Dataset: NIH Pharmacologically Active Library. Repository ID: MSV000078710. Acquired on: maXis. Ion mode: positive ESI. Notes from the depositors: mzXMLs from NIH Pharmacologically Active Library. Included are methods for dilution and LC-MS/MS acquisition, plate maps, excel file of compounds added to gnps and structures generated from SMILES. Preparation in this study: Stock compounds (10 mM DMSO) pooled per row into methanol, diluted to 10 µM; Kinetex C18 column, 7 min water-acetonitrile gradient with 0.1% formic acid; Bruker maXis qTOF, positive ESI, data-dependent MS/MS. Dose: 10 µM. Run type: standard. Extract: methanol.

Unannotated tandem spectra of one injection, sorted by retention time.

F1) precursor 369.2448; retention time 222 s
98.0985 71
114.9442 24
118.8910 28
133.1671 25
141.0290 24
154.0909 21
155.0832 26
170.1214 15
171.1223 36
172.0347 15
172.1308 100
173.1348 31
180.9847 25
197.0542 21
207.0743 20
222.1193 32
245.1443 20
249.0550 12
262.7990 6
263.9295 32
277.1275 9
295.1983 21
296.2010 31
310.1275 20
330.1201 36

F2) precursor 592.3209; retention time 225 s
70.0484 20
158.0608 24
182.0734 21
184.1023 18
192.0869 18
202.9706 19
208.0801 19
209.1054 29
210.1097 18
221.1064 81
222.1142 52
223.1252 20
236.0694 18
236.0974 19
237.0993 66
238.1109 36
239.1186 34
249.1027 100
250.1019 31
264.1106 23
265.7530 22
266.1262 22
268.1039 18
282.1363 19
291.1712 18
320.1619 17
332.3804 20
346.1519 26

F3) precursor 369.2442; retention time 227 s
98.0955 35
107.0857 25
108.0827 17
125.1183 18
130.0866 17
133.9674 13
144.1397 15
147.1227 13
155.1301 10
168.9783 12
170.1131 23
170.1224 20
171.1194 10
172.1323 100
173.1417 13
180.9764 11
187.0617 11
199.0650 17
219.0742 10
242.9209 13
283.8904 13
295.2150 12
296.2075 15
296.9136 10
315.9903 12
323.1881 10
353.2010 12
359.2451 10

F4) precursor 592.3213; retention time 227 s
124.0387 17
153.1386 18
181.1310 16
194.0647 25
209.1007 30
210.1085 16
211.0741 17
221.1073 100
222.0582 28
222.1107 75
223.1179 41
236.0947 25
237.1022 54
238.1100 25
239.1074 26
240.0940 21
249.1027 93
250.1023 16
263.0785 24
266.1204 29
284.1520 19
292.1613 27
318.1605 20
321.1411 20
329.2487 22
346.1536 62
347.1485 21
471.1811 18

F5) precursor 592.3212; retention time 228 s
146.1225 19
181.1330 26
192.0803 39
196.0788 22
209.0807 18
209.1044 48
221.1042 51
222.0803 23
223.1220 29
224.0678 19
235.0905 23
236.0917 41
237.1039 83
238.1037 27
239.1186 31
249.1000 100
250.1089 21
263.0781 21
264.0902 20
266.1205 27
267.1048 21
291.1679 28
318.1624 24
334.1497 19
346.1546 46
362.1476 54
363.1516 19
364.1505 21

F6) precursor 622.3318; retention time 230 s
65.9716 19
183.0708 21
210.1354 21
211.0683 19
211.1405 24
221.1100 20
225.0801 19
226.0853 100
239.1172 22
243.1101 25
251.1256 20
253.1070 20
254.0823 26
254.0887 31
263.1665 21
267.1202 26
277.0011 21
305.1073 19
311.1091 20
311.1474 44
315.1240 20
332.8880 23
343.2845 19
346.1446 30
351.1350 30
362.1516 20
443.8113 22
492.5171 31

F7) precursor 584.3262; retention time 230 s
135.0476 36
138.1271 100
139.1295 49
139.1738 28
140.1320 25
150.1267 28
164.1493 30
165.0251 33
177.0301 28
186.9337 27
188.1397 30
216.1324 28
219.8466 27
222.1130 46
251.2097 76
263.1084 29
278.0869 80
280.1073 75
294.1250 27
341.9877 31
343.7640 26
346.3372 38
357.2256 48
358.2346 34
359.2363 26
446.8731 30
458.2944 26
483.2195 42

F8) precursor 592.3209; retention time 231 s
65.0214 20
74.0792 23
180.0780 23
192.0804 25
193.0884 21
205.8159 27
210.0867 26
211.1406 33
221.1074 70
222.0806 27
222.1153 26
223.1215 33
237.1025 86
239.0837 24
249.1022 100
263.0925 24
264.1137 23
265.1053 31
266.1233 22
276.1508 23
280.1031 27
284.1043 54
291.1705 25
292.1737 27
346.1572 24
362.1548 28
409.3266 22
554.6122 21

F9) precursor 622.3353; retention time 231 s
120.0177 15
125.0783 16
185.0990 16
196.0858 21
197.1043 33
198.0955 15
198.1171 15
211.0639 51
212.0685 30
226.0871 100
226.1865 18
227.1214 16
228.1022 15
241.1006 16
251.0912 17
252.0924 16
254.0758 19
254.1065 21
267.1335 26
269.1327 15
291.1595 16
297.1230 16
307.1394 15
320.3501 15
322.1158 16
326.9597 17
351.1404 20
364.1686 21

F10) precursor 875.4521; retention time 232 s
54.0615 12
201.0300 13
215.1039 28
232.9046 9
241.0845 46
242.0967 10
243.0783 13
259.0969 18
260.1374 10
265.7107 9
282.0960 11
300.1339 100
301.1424 9
302.1321 9
336.9533 10
341.9218 8
450.8415 9
468.0330 10
494.0692 8
498.7964 11
515.7085 9
554.8701 9
598.2946 8
612.2347 9
687.7369 12
692.3534 8
711.7966 9
867.5535 8

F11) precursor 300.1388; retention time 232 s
100.9899 25
102.0117 4
102.9865 8
108.0511 5
116.0014 7
117.9956 3
121.0484 5
129.0221 100
130.0267 8
131.0189 28
135.0669 8
136.0760 8
143.0093 5
144.0336 6
171.0415 14
171.0666 8
173.0612 5
189.0548 4
191.0553 3
199.0382 40
200.0401 5
201.0361 11
217.0479 14
241.0865 50
242.0869 5
243.0808 14
259.0951 8

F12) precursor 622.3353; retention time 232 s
152.0692 11
194.0538 12
198.0870 10
211.0608 49
211.1449 34
211.9108 11
212.0795 12
222.0451 11
226.0868 100
227.0871 34
228.0853 12
232.8167 13
237.0662 19
243.1136 26
254.0812 37
259.0215 11
271.1006 11
298.1154 10
314.1180 19
315.1007 15
321.1201 11
322.1195 12
346.1649 11
351.1280 14
351.1604 13
352.1230 11
394.1288 11
553.9471 11

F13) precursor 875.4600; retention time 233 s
83.0878 15
133.1464 12
199.0248 13
215.7554 11
217.0994 12
220.9254 12
223.0843 13
241.0821 79
242.0954 28
243.0815 43
259.0632 11
259.0952 35
261.0892 17
295.1435 13
299.9395 13
300.1347 100
301.1324 24
302.1279 68
303.1373 13
332.0974 13
371.1268 12
385.0504 14
524.8881 11
539.0309 16
583.2985 12
590.0620 11
596.1790 13
636.0812 13

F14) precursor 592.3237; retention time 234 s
115.0488 20
154.0662 17
186.0562 17
192.0766 20
206.0807 27
209.0983 18
221.1066 100
222.1177 59
223.1051 19
223.1288 20
224.1290 18
239.0807 25
239.1155 52
240.1292 17
242.0937 19
249.0998 66
250.1002 25
265.0980 25
266.1263 62
281.0842 18
284.1347 19
285.9333 17
317.1536 18
318.1550 29
340.8482 19
346.1509 59
347.1518 30
362.1523 18

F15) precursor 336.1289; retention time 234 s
117.8429 31
126.0932 39
199.0035 26
201.1515 35
212.9203 38
212.9871 32
239.1269 34
250.0107 23
263.1088 22
263.8648 34
274.1832 29
277.0744 29
278.0746 29
278.0903 58
279.0724 36
291.0918 26
292.0945 62
292.1491 33
294.0880 33
304.1022 33
305.0627 28
305.1044 29
306.0715 33
309.3079 24
318.0709 53
320.0913 100
321.0913 28
336.1266 34

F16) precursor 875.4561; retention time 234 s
167.9968 10
189.9805 10
199.0372 7
201.0330 8
215.1069 7
217.0994 13
241.0846 28
242.0880 7
243.0788 13
258.9287 9
259.0915 19
261.0938 14
277.1506 8
300.1326 100
301.1378 20
302.1307 18
303.1364 20
305.0731 7
306.1552 8
322.8594 10
364.9225 9
376.2207 7
430.7688 8
434.1006 9
521.1285 8
595.9750 7
630.7166 8
709.9822 8

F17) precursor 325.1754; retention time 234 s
102.0952 35
109.0441 74
111.0180 48
116.0527 41
139.0553 30
166.0694 42
170.0150 33
170.0695 45
184.1337 38
190.9308 29
193.0349 33
203.0692 30
220.0529 45
220.0628 34
220.0693 48
221.0675 30
233.0688 32
234.0648 50
238.0724 39
240.0727 30
242.0951 30
246.0729 51
246.0806 37
247.0772 35
262.1034 100
264.0976 33
292.1457 30
303.0706 30

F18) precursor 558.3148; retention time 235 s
115.0339 20
165.1353 16
167.0977 18
175.0259 18
181.0757 17
181.1320 25
182.1271 23
191.0684 20
192.0835 25
206.1102 21
207.0928 53
208.0751 19
209.1013 20
209.1300 23
223.1230 23
233.0749 16
235.0857 100
236.0874 20
252.1071 26
263.0701 22
278.1323 17
279.0957 19
280.9674 23
288.9229 17
306.1378 21
378.9589 15
469.9987 16
555.6348 19

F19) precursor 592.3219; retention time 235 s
138.0572 18
180.8668 16
181.1354 20
182.1028 20
194.0593 22
204.0807 20
206.0883 17
208.0768 29
209.1011 18
211.1458 26
221.1070 100
222.1115 39
223.0981 16
223.1186 43
224.0692 15
249.1038 57
250.1130 26
261.1398 24
264.1115 19
265.1125 21
266.1299 44
290.1690 17
291.1693 31
293.1737 16
318.1547 22
337.9953 17
346.1543 42
347.1414 18

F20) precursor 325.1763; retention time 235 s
52.0494 9
74.0758 10
109.0460 100
116.0499 19
123.0278 9
127.0492 10
129.0693 9
130.0617 12
140.0521 15
144.0657 11
146.0625 10
160.0722 10
165.9598 10
166.0646 16
167.0689 10
185.1098 9
209.0723 13
215.0873 11
221.0657 35
222.0746 9
227.0745 28
228.8734 10
234.0696 40
246.0719 12
247.0788 15
262.1015 22
268.1592 9
308.1661 10

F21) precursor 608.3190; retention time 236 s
153.1374 23
181.1326 18
184.0740 22
191.0724 16
196.0700 16
199.1044 17
211.1405 29
212.0754 38
213.0770 22
225.1016 38
226.1042 22
227.1172 34
237.0975 22
239.1190 19
243.1072 16
253.0963 19
255.1137 56
257.0895 18
265.1335 18
291.1684 100
292.1708 20
294.0980 21
298.1130 31
302.1529 18
309.1302 45
337.1165 53
339.1232 18
380.1661 16

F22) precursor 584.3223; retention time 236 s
115.1192 19
124.0853 19
138.1266 28
139.1323 18
145.1283 17
150.1315 16
164.1444 14
166.1187 14
180.1462 19
220.0972 14
222.1191 24
237.7806 15
251.2138 67
261.9026 15
266.0709 15
273.1031 16
278.0927 100
279.1035 14
280.1056 32
298.8236 14
330.1217 17
331.0680 14
346.1093 17
357.2194 18
358.1277 22
359.2367 21
458.2757 14
568.2739 19

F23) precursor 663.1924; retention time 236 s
98.9801 55
177.1149 59
179.1311 49
205.1087 70
223.1198 49
247.1274 99
247.1550 55
248.1363 49
249.9413 71
264.1577 100
277.3029 48
285.0466 93
290.1283 54
297.0372 49
312.1072 55
322.1229 82
327.0682 89
329.0658 55
337.0629 52
344.0775 85
354.0775 82
355.0914 79
380.0576 66
383.1429 49
392.0688 60
392.0964 52
495.2599 90
496.2703 57

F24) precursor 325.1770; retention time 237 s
109.0457 100
110.0491 13
116.0513 10
129.0701 9
140.0521 15
142.0660 10
146.0449 9
154.0650 9
156.0784 19
166.0644 57
167.0613 9
215.0868 18
218.0560 10
220.0703 15
221.0636 21
227.0734 44
228.0776 11
233.0753 9
234.0704 38
235.0792 13
241.0842 11
242.0949 17
243.0955 9
246.0745 25
247.0776 60
248.0821 18
250.1023 12
262.1022 44

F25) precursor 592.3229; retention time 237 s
75.9131 8
158.0602 8
168.0751 8
180.0807 10
192.0775 14
192.1050 7
196.0703 8
208.0761 22
212.1396 8
220.0958 9
221.1076 44
222.0835 13
222.1162 59
223.1225 25
240.1261 14
249.1015 100
250.1046 11
264.1138 11
265.1173 7
266.1302 45
267.1348 8
277.1265 7
281.1060 8
291.1683 8
305.1307 7
318.1636 7
346.1560 22
347.1556 12

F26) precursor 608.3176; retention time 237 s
139.1279 16
164.1214 15
168.0689 17
171.9406 17
181.1367 35
184.0791 23
201.0997 27
209.1278 31
212.0709 78
222.0746 17
223.1347 16
225.1013 23
227.1194 37
236.0956 30
240.0681 20
263.0839 41
263.1137 18
282.9590 16
289.1290 16
291.1664 62
292.1684 36
298.1113 18
298.1513 22
298.2630 16
299.1594 20
300.1411 19
337.1205 100
338.1206 19

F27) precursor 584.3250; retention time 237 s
92.1003 3
135.9211 3
138.1265 9
141.8810 3
153.9771 3
166.1253 4
188.1386 3
195.1467 5
222.1145 5
234.0757 4
235.0848 5
236.0895 4
251.2133 6
266.0689 11
278.0929 100
279.0980 17
280.1001 3
307.0889 3
330.1229 8
357.2063 5
358.1142 7
359.1320 3
359.2269 4
458.3211 3
483.2244 4

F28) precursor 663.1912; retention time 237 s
163.0609 89
179.1311 40
205.1089 56
236.0589 30
243.9054 30
247.1293 77
264.1600 100
265.1526 33
273.0570 29
285.0522 43
286.0475 30
287.0582 41
295.0428 47
303.0495 30
309.0552 29
321.9300 33
326.0893 38
328.9564 35
329.0647 54
354.0872 45
356.0633 67
362.0497 35
380.0647 56
381.0614 35
390.0864 38
392.0963 33
410.2894 37
663.1831 34

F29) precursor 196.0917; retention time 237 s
55.9285 30
97.9413 35
115.0542 43
119.0862 46
125.0204 100
129.0624 43
130.0753 88
131.0509 28
161.1290 39
165.1838 12
166.0316 31
184.2253 30

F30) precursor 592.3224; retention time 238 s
158.0596 16
180.0830 12
181.1336 7
192.0808 9
207.0901 14
208.0759 6
208.0995 6
210.0929 5
221.1074 100
222.1138 48
223.1211 33
224.0711 7
234.0758 8
235.0816 8
236.0713 6
239.1168 8
249.1013 89
250.1054 24
251.1070 5
264.1122 17
265.1104 8
266.1276 65
267.1257 18
284.1364 7
291.1627 6
318.1588 6
346.1558 23
364.1654 9
